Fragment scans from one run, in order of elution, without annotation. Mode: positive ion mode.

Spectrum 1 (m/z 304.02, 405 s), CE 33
**++ 5-20%** 199.06 286.08
**+++ above 20% of base peak** 286.82

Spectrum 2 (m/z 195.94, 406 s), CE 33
**++ 5-20%** 162.92
**+++ above 20% of base peak** 163.90

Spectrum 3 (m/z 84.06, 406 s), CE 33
**+ below 5%** 67.90
**+++ above 20% of base peak** 83.86

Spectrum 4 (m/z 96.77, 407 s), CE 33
**+ below 5%** 68.94 78.95
**+++ above 20% of base peak** 96.90

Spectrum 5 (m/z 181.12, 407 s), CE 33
**++ 5-20%** 149.07 161.88
**+++ above 20% of base peak** 133.00 133.92 135.03 163.01

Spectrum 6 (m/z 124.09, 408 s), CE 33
**+ below 5%** 94.91 105.96
**++ 5-20%** 67.87
**+++ above 20% of base peak** 106.90 123.91

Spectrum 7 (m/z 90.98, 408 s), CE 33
**+ below 5%** 61.83 72.95
**+++ above 20% of base peak** 90.87

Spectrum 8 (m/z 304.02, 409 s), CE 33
**++ 5-20%** 199.10
**+++ above 20% of base peak** 286.85

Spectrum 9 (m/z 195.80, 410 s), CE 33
**++ 5-20%** 177.06 178.00 181.72
**+++ above 20% of base peak** 163.17 163.89

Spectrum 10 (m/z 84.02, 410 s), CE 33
**+++ above 20% of base peak** 83.89

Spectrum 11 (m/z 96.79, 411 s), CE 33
**+ below 5%** 54.99 68.80 78.83
**+++ above 20% of base peak** 96.84

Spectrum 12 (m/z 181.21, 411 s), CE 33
**++ 5-20%** 132.48 148.88 162.11 163.05
**+++ above 20% of base peak** 133.13 134.12 135.00

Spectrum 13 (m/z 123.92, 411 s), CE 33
**++ 5-20%** 67.95 106.08
**+++ above 20% of base peak** 106.92 123.89

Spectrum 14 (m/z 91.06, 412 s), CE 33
**+ below 5%** 72.91
**+++ above 20% of base peak** 90.91

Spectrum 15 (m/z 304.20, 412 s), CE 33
**++ 5-20%** 199.27 286.12
**+++ above 20% of base peak** 286.89

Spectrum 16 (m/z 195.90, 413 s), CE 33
**++ 5-20%** 177.07 178.00 178.96 181.67
**+++ above 20% of base peak** 163.02 163.92

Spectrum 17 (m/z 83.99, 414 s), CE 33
**+++ above 20% of base peak** 83.88

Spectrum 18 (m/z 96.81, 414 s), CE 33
**+ below 5%** 78.67
**+++ above 20% of base peak** 96.89

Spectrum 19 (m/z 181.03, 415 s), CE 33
**++ 5-20%** 148.96 161.95
**+++ above 20% of base peak** 133.07 134.04 135.06 162.99

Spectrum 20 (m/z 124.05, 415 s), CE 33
**++ 5-20%** 67.79
**+++ above 20% of base peak** 106.87 123.92

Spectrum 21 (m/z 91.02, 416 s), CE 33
**+ below 5%** 72.93
**+++ above 20% of base peak** 90.85

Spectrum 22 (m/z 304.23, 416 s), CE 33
**++ 5-20%** 199.09
**+++ above 20% of base peak** 286.83

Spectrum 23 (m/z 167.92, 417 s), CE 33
**+ below 5%** 125.07 131.28
**++ 5-20%** 84.89 123.07 131.99 136.01 148.25 167.95
**+++ above 20% of base peak** 83.87 121.01 122.06 134.88 138.92 140.06 149.05 149.94 151.05

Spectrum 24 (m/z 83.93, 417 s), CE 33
**+++ above 20% of base peak** 83.87

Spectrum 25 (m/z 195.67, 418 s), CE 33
**+ below 5%** 135.08
**++ 5-20%** 134.10 149.07 166.98 179.11
**+++ above 20% of base peak** 162.94 163.87 177.07 178.06

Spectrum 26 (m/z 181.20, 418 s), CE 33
**+ below 5%** 164.00
**++ 5-20%** 161.97
**+++ above 20% of base peak** 133.01 134.01 134.93 162.93

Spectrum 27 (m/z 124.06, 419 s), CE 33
**+ below 5%** 106.03
**++ 5-20%** 67.88
**+++ above 20% of base peak** 106.88 123.89

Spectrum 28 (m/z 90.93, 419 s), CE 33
**++ 5-20%** 90.92
**+++ above 20% of base peak** 89.90

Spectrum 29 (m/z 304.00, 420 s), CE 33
**++ 5-20%** 199.04
**+++ above 20% of base peak** 286.87

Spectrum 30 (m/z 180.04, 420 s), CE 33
**++ 5-20%** 131.83 147.00 150.94 152.08 160.95
**+++ above 20% of base peak** 132.93 134.00 134.96 162.11 163.01

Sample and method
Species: Nicotiana tabacum
Run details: method: LC-MS positive ion mode, Thermo LTQ; strain: White Burley; material: leaf
Dataset: M-CMV infected Nicotiana tabacum
